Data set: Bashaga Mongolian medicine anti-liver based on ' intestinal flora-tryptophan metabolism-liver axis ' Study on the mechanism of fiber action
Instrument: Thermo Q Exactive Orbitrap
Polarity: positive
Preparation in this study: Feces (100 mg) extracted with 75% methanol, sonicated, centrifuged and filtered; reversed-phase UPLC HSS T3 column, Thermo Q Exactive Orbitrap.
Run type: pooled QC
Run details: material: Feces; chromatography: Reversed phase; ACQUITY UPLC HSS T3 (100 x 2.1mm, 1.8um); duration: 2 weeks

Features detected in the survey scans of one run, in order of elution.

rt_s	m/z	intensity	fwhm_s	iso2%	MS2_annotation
141	210.113	6.9e6	10	-
141	146.118	6.3e6	8	-
141	152.071	5.9e6	8	-
141	247.129	5.3e6	10	-
141	160.061	5.3e6	12	-
141	230.139	4.9e6	8	-
141	156.066	4.3e6	12	-
141	217.119	4.3e6	10	-
141	187.108	3.8e6	8	-
141	232.155	3.7e6	8	-
141	138.043	3.3e6	6	-
141	234.134	3.1e6	8	-
141	154.025	3.0e6	6	-
141	230.114	2.9e6	17	-
141	144.102	2.9e6	8	-
141	255.134	2.8e6	10	-
141	264.144	2.8e6	8	-
141	227.103	2.8e6	10	-
141	188.092	2.7e6	10	-
141	248.149	2.6e6	10	-
141	262.129	2.6e6	8	-
141	227.139	2.5e6	18	-
143	182.081	4.8e7	10	-	C9H12NO3+
143	204.135	1.3e7	8	-	C8H18N3O3+
143	271.140	6.1e6	8	-
143	245.161	4.4e6	8	-
143	239.139	3.1e6	19	-
143	272.124	3.0e6	10	-
143	200.103	2.6e6	8	-
145	136.076	1.7e7	8	-
145	165.055	1.4e7	8	-
145	252.109	1.4e7	10	-	C10H14N5O3+
145	136.062	1.3e7	8	-
145	209.129	8.5e6	12	-
145	267.134	7.2e6	10	-	C13H19N2O4+
145	123.044	5.0e6	8	-
145	147.044	3.2e6	12	-
145	268.104	3.2e6	10	-
145	138.055	3.0e6	12	-
147	196.097	4.6e7	8	-	C10H14NO3+
147	174.124	1.1e7	8	-	C7H16N3O2+
147	276.108	1.1e7	8	-
147	152.057	1.1e7	8	-
147	434.189	8.0e6	8	9
147	261.145	4.9e6	10	-	C11H21N2O5+
147	144.066	3.3e6	8	-
147	294.118	2.9e6	8	-
147	186.076	2.5e6	19	-
149	132.102	1.6e8	8	-
149	184.061	1.0e7	14	-
149	166.050	2.9e6	10	-
151	150.092	1.2e7	8	-
151	127.051	7.9e6	11	-	Thymine, C5H6N2O2 [M+H]+
151	215.139	4.5e6	11	-	C10H19N2O3+
151	362.160	4.1e6	8	-
151	180.102	2.8e6	10	-
153	210.113	7.8e6	8	-	C11H16NO3+
153	217.155	6.0e6	8	-
153	269.150	5.7e6	11	-
153	324.181	5.7e6	6	-
153	174.149	3.6e6	8	-	C9H20NO2+
153	297.145	3.1e6	8	-
153	251.139	2.8e6	13	-
155	279.134	2.8e6	10	-
155	281.150	2.5e6	17	-
158	166.086	1.0e8	8	-	Phenylalanine, C9H11NO2 [M+H]+
158	120.081	9.8e7	8	-	C8H10N+
158	226.108	2.1e7	8	-	C11H16NO4+
158	336.155	4.8e6	11	-
158	118.066	2.5e6	11	-
160	220.118	1.9e7	8	-	pantothenic acid, C9H17NO5 [M+H]+
160	223.144	8.5e6	11	-
160	346.165	8.0e6	8	-
160	233.150	6.1e6	10	-	C10H21N2O4+
160	283.165	4.9e6	10	-
160	228.050	3.3e6	8	-
160	265.155	2.6e6	17	-
160	260.161	2.5e6	11	-
160	219.134	2.4e6	11	-
162	229.155	1.4e7	11	-
162	267.171	8.6e6	8	-
162	128.144	4.0e6	8	-	C8H18N+
162	189.124	3.3e6	10	-
162	203.139	2.7e6	10	-
164	158.081	3.9e6	13	-	C7H12NO3+
164	206.045	2.7e6	11	-
166	271.165	3.6e7	11	1
166	295.166	2.4e7	9	-
166	162.055	1.3e7	9	-	C9H8NO2+
166	231.171	8.6e6	13	-
166	208.061	7.7e6	9	-	C10H10NO4+
166	240.123	5.5e6	9	-	C12H18NO4+
166	237.160	3.1e6	15	-
166	261.145	2.8e6	11	-	C11H21N2O5+
168	188.071	1.9e7	11	-
168	205.097	6.6e6	8	-	Tryptophan, C11H12N2O2 [M+H]+
168	311.160	2.8e6	11	-
170	325.176	2.0e7	11	-
170	385.176	2.9e6	6	-
170	256.191	2.5e6	9	-
172	310.147	5.4e6	9	-
172	309.181	3.5e6	13	-
172	197.129	3.5e6	9	-	C10H17N2O2+
172	234.124	2.9e6	9	-	C12H16N3O2+
174	144.081	1.1e7	11	-	C10H10N+
174	180.102	2.8e6	11	-	C10H14NO2+
177	245.186	7.5e6	11	-
177	263.139	4.5e6	13	-
177	278.196	4.0e6	11	-
179	208.061	1.0e8	11	1	C10H10NO4+
179	190.050	3.0e7	8	-
179	122.097	2.4e7	8	-	C8H12N+
179	258.207	1.5e7	6	-
179	138.055	5.5e6	11	-	C7H8NO2+
179	493.281	2.6e6	8	-
181	162.055	9.4e7	8	-	C9H8NO2+
181	172.520	6.7e6	8	-
181	275.139	5.8e6	8	-	C15H19N2O3+
181	231.113	5.5e6	8	-
181	303.007	5.5e6	8	-
181	469.033	4.5e6	8	-
181	230.043	4.5e6	8	-
181	134.060	2.8e6	8	-
185	130.159	2.8e8	8	-
185	269.175	8.6e6	8	-	C15H25O4+
185	279.171	3.7e6	10	-
187	154.990	2.2e7	76	-
189	110.021	1.4e7	63	-
189	135.117	1.3e7	10	-
189	195.138	8.3e6	10	-	C12H19O2+
189	227.128	7.9e6	10	-	C12H19O4+
189	235.170	7.3e6	8	-
189	179.071	6.4e6	8	-
189	213.149	5.8e6	6	-	C12H21O3+
189	306.191	5.5e6	10	-	C14H28NO6+
189	163.112	4.7e6	10	-
189	191.107	4.6e6	10	-
189	326.105	4.5e6	6	-
189	209.118	4.2e6	10	-
189	223.170	4.0e6	8	-	C14H23O2+
189	253.180	3.8e6	8	-
189	365.233	3.6e6	21	-
189	121.102	3.5e6	10	-	C9H13+
189	340.085	3.4e6	8	-
189	336.238	2.7e6	10	-
189	637.287	2.7e6	6	-
191	118.066	3.1e6	15	-
193	192.066	3.3e7	8	-	C10H10NO3+
193	701.494	5.7e6	8	-
193	679.512	5.5e6	8	-
196	146.060	3.2e7	8	-	C9H8NO+
196	198.128	8.5e6	8	-	C14H16N+
196	396.802	6.4e6	6	-
196	193.123	6.0e6	11	-
196	468.307	5.3e6	13	-
196	174.055	4.5e6	8	-	C10H8NO2+
196	395.291	4.3e6	11	-
196	340.260	4.0e6	8	-
196	814.578	3.7e6	6	-
196	133.101	3.0e6	17	-
196	128.050	2.8e6	8	-
196	242.154	2.6e6	8	-
198	453.344	7.5e6	8	-
198	211.133	4.9e6	11	-	Jasmonic acid, C12H18O3 [M+H]+
198	235.108	4.2e6	6	-
198	509.886	4.0e6	6	-
198	179.107	2.8e6	8	-
198	927.662	2.7e6	8	-
200	593.334	7.0e6	13	-
200	364.233	5.1e6	10	-
200	249.149	2.9e6	10	-	C15H21O3+
200	267.159	2.8e6	8	-
200	203.143	2.7e6	8	-
202	595.349	8.0e7	13	7
202	164.071	1.5e7	6	-	C9H10NO2+
206	177.055	1.6e7	8	-
206	195.066	6.0e6	8	-
206	452.312	5.5e6	11	-	C24H42N3O5+
206	180.102	3.1e6	21	-	C10H14NO2+
206	281.118	3.1e6	8	-	C18H17O3+
208	305.186	5.9e6	8	-
208	313.107	5.6e6	13	-
208	295.097	4.6e6	8	-
208	309.206	3.8e6	15	-
208	179.071	3.6e6	8	-
208	591.318	3.1e6	8	-
208	291.196	2.8e6	24	-
208	348.145	2.7e6	8	-
210	233.154	5.4e6	11	-
210	172.206	5.0e6	9	-
210	422.275	4.0e6	11	6
210	397.307	3.6e6	15	-
212	381.311	2.0e7	9	-
212	373.129	1.1e7	9	-
212	408.166	7.0e6	6	-
212	244.227	5.2e6	6	-	C14H30NO2+
212	293.211	4.0e6	17	-	C18H29O3+
212	369.226	3.8e6	13	-
212	237.185	3.6e6	9	-
212	197.118	3.5e6	11	-
212	311.222	3.1e6	13	11
212	391.139	2.7e6	9	-
212	413.121	2.4e6	9	-
215	401.338	5.7e6	11	-	C22H45N2O4+
215	393.275	5.2e6	11	-	C22H37N2O4+
215	441.202	4.9e6	9	-
215	417.332	2.9e6	11	-	C22H45N2O5+
217	377.280	7.0e6	15	-	C22H37N2O3+
219	148.076	1.1e7	6	-	C9H10NO+
221	315.123	2.9e6	9	-	C18H19O5+
223	395.291	4.7e7	9	-
223	399.322	7.9e6	9	-	C22H43N2O4+
223	130.065	3.8e6	9	-
223	176.071	3.1e6	7	-	C10H10NO2+
223	246.243	2.5e6	9	-	C14H32NO2+
223	146.060	2.5e6	9	-
225	285.076	7.5e6	6	-
225	345.243	4.5e6	9	-	C22H33O3+
225	327.232	3.8e6	9	-
225	375.322	2.5e6	6	-
227	379.296	1.1e8	9	3
227	383.327	1.2e7	9	-
227	361.285	4.1e6	13	-
227	365.316	2.8e6	6	-
227	351.253	2.4e6	6	-	C21H35O4+
234	200.237	7.5e8	9	1	C13H30N+
234	389.269	1.2e7	9	-	C24H37O4+
234	371.258	8.1e6	9	-	C24H35O3+
234	353.248	3.2e6	9	-
236	462.463	5.8e6	7	-
236	293.211	4.9e6	9	-
236	408.395	4.6e6	6	-
236	435.444	4.4e6	7	-
236	311.222	4.0e6	9	-	C18H31O4+
236	401.338	3.1e6	9	-	C22H45N2O4+
236	427.267	2.8e6	9	-
240	124.087	7.5e6	7	-
243	381.311	3.0e7	9	2
243	385.342	9.8e6	11	-	C22H45N2O3+
243	279.232	2.6e6	9	-
251	243.102	2.8e6	9	-	Equol, C15H14O3 [M+H]+
254	274.274	3.8e7	8	-
254	373.274	2.1e7	8	4
254	355.263	1.4e7	8	-	C24H35O2+
254	299.128	6.1e6	8	-	C18H19O4+
254	333.242	3.0e6	15	-	C21H33O3+
254	437.301	3.0e6	8	-
254	365.316	2.9e6	8	-
254	281.117	2.9e6	6	-	C18H17O3+
254	383.327	2.9e6	8	-
257	139.988	3.8e6	75	-
260	124.087	1.2e7	8	-
260	228.269	9.9e6	8	-	C15H34N+
260	318.300	7.9e6	8	-
260	261.149	2.6e6	8	-	C16H21O3+
262	279.232	6.3e6	11	-
262	297.243	5.8e6	11	-
262	355.246	3.9e6	9	-
262	209.154	3.4e6	9	-	C13H21O2+
262	167.143	3.3e6	7	-	C11H19O+
262	185.154	2.8e6	7	-
264	329.248	5.0e6	9	-	C22H33O2+
270	302.269	5.7e6	9	-
270	391.284	2.8e6	9	-
275	124.087	7.2e6	9	-
286	389.269	3.7e6	11	-	C24H37O4+
286	480.314	3.2e6	9	-
288	423.322	5.9e6	9	-
288	457.331	3.9e6	11	-
290	595.349	2.5e6	9	-
292	500.343	4.2e6	11	-
297	330.264	6.8e6	9	-	C18H36NO4+
297	139.988	4.3e6	37	-
297	298.274	3.7e6	13	-
297	280.264	3.7e6	13	-
297	169.977	3.5e6	197	-
297	412.254	2.5e6	9	-
299	124.087	5.0e6	9	-
301	375.289	8.9e6	9	3
301	102.034	5.0e6	39	-
301	455.352	2.5e6	9	-
303	130.159	2.1e7	31	-
303	318.300	6.9e6	9	-
303	367.332	4.3e6	7	-	C22H43N2O2+
303	182.985	3.0e6	24	-
306	111.021	1.0e7	33	-
306	302.305	4.5e6	9	-
306	112.018	4.2e6	70	-
310	357.279	2.8e8	9	3
310	339.268	8.3e6	9	-
310	221.154	7.2e6	9	-	C14H21O2+
310	373.201	3.6e6	9	-
310	161.133	3.5e6	9	-	C12H17+
310	391.211	2.6e6	9	-
310	275.201	2.5e6	11	-	C18H27O2+
312	288.290	7.1e6	9	-
312	617.331	3.1e6	13	-
316	619.346	1.5e7	9	8
316	595.349	6.2e6	13	-
316	407.327	2.5e6	6	-
319	597.364	6.4e7	9	8
319	180.102	5.4e6	9	-	C10H14NO2+
321	124.087	3.4e6	9	-
323	270.316	2.7e8	11	2	C18H40N+
323	558.385	3.1e6	9	-
323	330.300	2.9e6	9	-	C19H40NO3+
325	282.279	1.7e7	9	-
325	300.290	1.6e7	9	-
327	391.284	6.0e7	9	4
327	470.296	9.4e6	9	4
327	286.274	6.3e6	11	-
327	135.081	5.0e6	11	-	C9H11O+
327	443.288	3.3e6	9	-
327	403.296	2.6e6	7	-
329	124.087	1.6e7	9	-
329	373.274	1.4e7	11	3
329	355.263	5.8e6	13	-	C24H35O2+
329	226.123	2.8e6	7	-	C15H16NO+
334	102.034	4.6e6	39	-
334	297.243	3.7e6	9	-
334	279.232	2.8e6	9	-
338	299.258	4.8e6	15	-	C18H35O3+
338	124.087	2.9e6	15	-
340	302.305	1.2e7	11	2
340	425.342	2.6e6	11	-	C29H45O2+
342	311.185	2.5e6	9	-
345	357.279	1.2e7	17	4
345	457.331	2.7e6	9	-
349	426.261	2.8e7	9	3
353	376.259	4.4e7	9	3
353	298.347	2.2e7	9	2	C20H44N+
353	391.284	2.2e7	9	109
353	373.274	1.3e7	9	-
353	355.263	8.2e6	9	-	C24H35O2+
353	398.242	5.5e6	7	-
353	413.266	4.3e6	7	-
353	112.018	3.4e6	13	-
353	124.087	3.0e6	9	-
353	421.318	2.6e6	7	-
355	300.290	2.3e7	11	2
355	439.357	6.1e6	9	-
360	415.211	5.1e7	6	4
360	437.193	1.2e7	9	4
360	440.277	8.1e6	6	-
360	432.238	7.2e6	6	-
360	119.086	3.5e6	6	-
360	316.321	2.9e6	11	-
362	528.338	5.3e6	11	-	C24H50NO11+
362	460.269	3.5e6	9	-	C26H38NO6+
371	297.243	5.7e6	9	-
371	286.310	2.6e6	13	-
371	279.232	2.5e6	17	-
373	443.352	7.6e6	15	4	C29H47O3+
373	542.317	3.0e6	11	-
375	183.081	3.4e7	9	1
375	441.336	9.7e6	9	-	C29H45O3+
375	459.347	5.5e6	9	-
375	423.326	3.1e6	9	-	C29H43O2+
375	118.065	2.8e6	11	-
377	314.305	7.4e6	9	-	C19H40NO2+
377	452.277	2.9e6	13	4	LPE 16:1, C21H42NO7P [M+H]+
379	425.341	8.2e6	13	4	C29H45O2+
382	209.154	3.8e6	9	-	C13H21O2+
384	110.020	1.9e7	20	-
384	284.295	8.6e6	11	-
386	440.277	7.8e7	9	3
386	139.988	6.8e6	93	-
386	422.266	2.7e6	9	-
388	427.357	8.7e6	9	-	C29H47O2+
388	124.087	2.9e6	9	-
388	409.347	2.5e6	9	-	C29H45O+
392	520.340	3.2e6	7	-	LPC 18:2, C26H50NO7P [M+H]+
392	457.368	2.8e6	11	-	C30H49O3+
395	586.380	2.9e6	9	-
399	478.293	6.5e6	9	-
399	441.336	4.4e6	13	-	C29H45O3+
401	357.279	2.2e8	9	3
401	785.592	3.5e7	7	15
401	339.268	1.4e7	9	-
401	375.289	5.9e6	9	-
401	807.574	5.3e6	9	-
401	500.260	5.2e6	9	-
401	604.324	3.9e6	9	-
401	531.273	3.3e6	9	33
401	321.258	2.7e6	9	-	C24H33+
403	110.020	2.1e7	15	-
403	298.311	8.3e6	9	-	C19H40NO+
403	182.985	4.5e6	9	-
403	351.253	3.3e6	17	-
405	520.340	2.8e7	9	5	LPC 18:2, C26H50NO7P [M+H]+
405	373.274	1.1e7	9	-
405	355.263	1.1e7	9	14
405	102.034	4.4e6	26	-
405	427.357	3.2e6	11	-	C29H47O2+
405	408.311	2.7e6	9	-
408	149.096	3.8e6	9	-
410	437.342	4.5e6	9	-	C30H45O2+
410	455.352	3.2e6	9	-
416	457.331	1.2e7	9	-	C29H45O4+
423	139.988	7.1e6	28	-
